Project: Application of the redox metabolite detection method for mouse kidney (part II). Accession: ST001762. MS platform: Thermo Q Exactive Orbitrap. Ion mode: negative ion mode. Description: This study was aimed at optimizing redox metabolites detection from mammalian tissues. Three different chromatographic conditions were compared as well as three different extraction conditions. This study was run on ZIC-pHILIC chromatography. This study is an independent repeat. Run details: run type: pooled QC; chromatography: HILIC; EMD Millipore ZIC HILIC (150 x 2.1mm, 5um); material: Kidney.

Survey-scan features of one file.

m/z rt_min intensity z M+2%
176.942 17.03 3.9e4 - -
278.881 17.03 3.8e4 - -
75.045 17.06 4.5e4 - -
197.903 17.06 3.9e4 - -
185.155 17.08 6.5e4 - -
96.985 17.08 4.4e4 - -
172.917 17.11 5.1e4 - -
235.904 17.11 3.7e4 - -
400.868 17.13 5.9e4 - -
137.024 17.13 3.9e4 - -
268.925 17.16 5.1e4 - -
116.924 17.16 4.6e4 - -
122.025 17.16 4.1e4 - -
436.827 17.18 4.4e4 - -
122.033 17.18 3.9e4 - -
408.900 17.23 4.5e4 - -
166.054 17.26 1.4e5 - -
154.947 17.26 1.2e5 - -
145.123 17.26 5.3e4 - -
113.061 17.26 5.1e4 - -
148.962 17.26 4.8e4 - -
220.147 17.26 4.6e4 - -
150.002 17.26 3.7e4 - -
410.837 17.33 5.5e4 - -
115.004 17.33 4.3e4 - -
406.903 17.36 2.5e5 - -
111.009 17.36 6.0e4 - -
103.999 17.36 4.8e4 - -
213.186 17.36 4.0e4 - -
169.087 17.38 5.0e4 - -
182.010 17.38 3.8e4 - -
330.922 17.41 7.4e4 - -
140.966 17.43 1.0e5 - -
298.914 17.43 7.9e4 1 -
232.937 17.46 4.1e4 - -
135.045 17.48 5.5e4 - -
106.041 17.48 5.0e4 - -
348.862 17.48 4.3e4 - -
176.895 17.48 4.1e4 - -
362.855 17.51 3.9e4 - -
